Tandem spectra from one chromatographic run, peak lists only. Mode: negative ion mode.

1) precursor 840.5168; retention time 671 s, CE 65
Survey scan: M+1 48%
m/z	168.0379	224.0614	255.2264	256.2271	279.2249	280.2298	281.2428	303.2254	305.2380	329.2421
Height	38	19	100	22	23	5	20	26	8	10

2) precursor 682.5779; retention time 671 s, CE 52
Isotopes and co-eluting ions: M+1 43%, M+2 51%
m/z	156.8346	160.8368	168.0387	269.2459	283.2574	293.2061	349.9602	410.9907	494.9672	547.5718
Height	47	54	100	50	53	53	48	75	44	52

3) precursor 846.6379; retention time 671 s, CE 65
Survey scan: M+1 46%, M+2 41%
m/z	152.9922	168.0381	224.0636	241.0023	255.2264	269.2414	279.2267	280.2266	283.2557	327.2222
Height	21	22	11	18	100	38	49	18	23	13

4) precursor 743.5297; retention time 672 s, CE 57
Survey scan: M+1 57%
m/z	140.0086	152.9913	168.0384	255.2251	279.2251	280.2290	281.2409	282.2449	283.2548	284.2617
Height	12	15	100	22	60	31	67	15	19	13

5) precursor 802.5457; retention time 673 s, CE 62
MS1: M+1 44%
m/z	168.0374	224.0642	255.2271	256.2300	279.2261	280.2305	281.2057	281.2418	282.2424
Height	8	3	58	7	100	16	3	15	3

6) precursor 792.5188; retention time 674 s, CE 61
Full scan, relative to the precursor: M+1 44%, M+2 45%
m/z	140.0059	152.9853	168.0382	224.0610	255.2263	256.2300	279.2266	280.2292	281.2432	282.2367
Height	2	2	9	5	45	7	100	18	19	3

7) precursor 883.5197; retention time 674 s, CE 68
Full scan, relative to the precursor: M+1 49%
m/z	152.9913	222.9962	241.0061	242.0079	259.0169	281.2420	283.2584	284.2607	303.2266	304.2299
Height	29	9	58	4	6	8	100	13	33	7

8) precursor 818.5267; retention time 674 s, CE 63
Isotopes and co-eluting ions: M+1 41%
m/z	168.0382	255.2256	256.2298	279.2253	280.2282	281.2410	283.2573	303.2251	305.2411	306.2411
Height	16	53	13	100	16	25	19	16	55	16

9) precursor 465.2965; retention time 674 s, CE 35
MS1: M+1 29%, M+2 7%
m/z	117.9934	212.1301	240.9735	253.9752	282.9527	322.9677	368.9678	421.3964	447.3390	465.2932
Height	8	7	8	9	8	8	13	19	9	100

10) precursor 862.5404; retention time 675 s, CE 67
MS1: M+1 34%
m/z	152.9910	222.9939	241.0060	242.0087	279.2263	280.2282	281.2390	282.2424	283.2570	284.2615
Height	58	14	100	15	87	61	47	20	97	83

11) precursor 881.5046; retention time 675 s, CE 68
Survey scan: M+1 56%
m/z	152.9911	222.9942	241.0060	255.2263	259.0179	259.2364	281.2417	282.2451	283.2574	303.2254
Height	47	12	92	24	9	7	47	6	100	56

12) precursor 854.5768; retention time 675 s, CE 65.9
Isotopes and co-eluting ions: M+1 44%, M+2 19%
m/z	152.9911	168.0383	222.9930	241.0054	255.2264	256.2307	259.2362	279.2250	283.2568	303.2263
Height	29	7	7	54	100	7	6	8	12	43

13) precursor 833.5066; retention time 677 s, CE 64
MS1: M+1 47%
m/z	152.9909	222.9963	241.0050	253.2105	255.2259	256.2309	279.2267	280.2262	281.2417	283.2563
Height	34	12	54	18	100	19	58	14	53	13

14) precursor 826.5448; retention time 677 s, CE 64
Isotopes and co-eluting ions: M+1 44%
m/z	168.0389	224.0639	255.2263	256.2323	279.2260	281.2420	283.2560	303.2267	304.2265	305.2418
Height	23	9	100	26	64	28	9	33	16	36

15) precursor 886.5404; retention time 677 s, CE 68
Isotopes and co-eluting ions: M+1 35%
m/z	152.9914	222.9966	241.0055	242.0098	283.2583	284.2609	303.2270	304.2025	304.2281	305.2412
Height	46	12	65	10	100	44	17	8	19	17

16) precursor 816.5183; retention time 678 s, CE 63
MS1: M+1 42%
m/z	168.0380	224.0644	255.2272	256.2282	279.2260	280.2296	281.2412	303.2246	304.2298	305.2403
Height	22	13	100	14	65	11	22	33	11	37

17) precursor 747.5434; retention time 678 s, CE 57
m/z	140.0085	152.9914	168.0378	169.0419	196.0325	255.2253	256.2330	281.2422	282.2427	303.2256
Height	7	9	100	8	4	15	4	17	4	8

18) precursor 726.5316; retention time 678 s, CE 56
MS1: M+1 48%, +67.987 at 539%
m/z	140.0058	152.9914	163.0130	265.2419	267.2615	279.2258	280.2300	281.2410	282.2438	364.9824
Height	7	50	8	6	15	100	25	53	10	5

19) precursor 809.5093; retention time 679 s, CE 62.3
m/z	152.9912	168.0386	241.0050	255.2261	256.2287	279.2246	283.2568	284.2624	303.2256	305.2365
Height	69	8	29	100	15	15	59	9	26	7

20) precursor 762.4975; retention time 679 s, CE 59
m/z	140.0051	152.9908	168.0384	239.2311	255.2255	279.2249	283.2593	303.2260	304.2263	305.2408
Height	8	36	100	14	24	8	11	46	8	6

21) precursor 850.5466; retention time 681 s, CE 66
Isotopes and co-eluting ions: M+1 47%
m/z	168.0382	224.0620	255.2262	256.2285	281.2417	283.2563	303.2238	305.2443	327.2238	329.2404
Height	58	13	100	22	22	26	18	12	12	13

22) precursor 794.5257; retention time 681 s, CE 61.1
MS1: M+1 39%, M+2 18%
m/z	168.0381	224.0639	255.2266	256.2309	279.2263	280.2274	281.2424	282.2433	283.2579	305.2404
Height	15	9	98	20	100	37	99	13	6	6

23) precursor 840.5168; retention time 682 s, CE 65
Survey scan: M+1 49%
m/z	168.0383	224.0643	255.2260	256.2286	269.2368	279.2263	281.2425	283.2377	283.2581	303.2264
Height	38	13	100	18	8	9	13	9	18	29

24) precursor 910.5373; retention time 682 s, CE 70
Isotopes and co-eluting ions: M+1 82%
m/z	152.9913	222.9972	241.0051	242.0029	259.0157	282.2380	283.2579	284.2610	303.2202	329.2399
Height	47	11	61	8	10	5	100	46	4	15

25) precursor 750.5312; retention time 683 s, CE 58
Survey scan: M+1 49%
m/z	140.0071	152.9852	168.0386	196.0333	255.2254	267.2635	279.2250	303.2231	304.2275	305.2417
Height	30	20	100	18	29	17	39	45	17	42

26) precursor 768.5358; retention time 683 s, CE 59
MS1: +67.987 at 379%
m/z	140.0084	152.9894	168.0377	255.2270	279.2250	280.2274	281.2420	282.2438	283.2564	305.2416
Height	29	11	15	67	100	23	45	13	22	24

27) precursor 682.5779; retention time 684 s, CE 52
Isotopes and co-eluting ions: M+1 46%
m/z	128.8887	191.0074	194.9809	238.9914	242.9820	264.9681	377.2171	379.1958	403.2439	535.0104
Height	74	69	66	100	82	73	69	67	100	86

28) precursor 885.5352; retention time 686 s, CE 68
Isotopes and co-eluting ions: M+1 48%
m/z	152.9907	222.9946	241.0061	259.0152	283.2135	283.2584	284.2596	303.2239	304.2307	305.2416
Height	30	7	58	4	6	100	15	21	7	9

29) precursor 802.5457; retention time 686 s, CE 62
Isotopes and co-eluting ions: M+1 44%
m/z	152.9926	168.0375	224.0629	255.2268	256.2061	256.2290	279.2251	280.2288	281.2421	282.2408
Height	5	13	4	65	3	9	100	23	50	7

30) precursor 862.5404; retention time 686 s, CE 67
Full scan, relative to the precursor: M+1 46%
m/z	152.9902	241.0054	242.0096	259.0164	279.2252	280.2299	281.2420	282.2465	283.2574	284.2607
Height	36	58	11	8	55	43	46	17	100	58

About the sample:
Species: Homo sapiens
Acquired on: Agilent 6550 QTOF
Sample: material: follicular fluid; method: RPLC negative mode; sample source: Follicular fluid; fertility status: Control
Dataset: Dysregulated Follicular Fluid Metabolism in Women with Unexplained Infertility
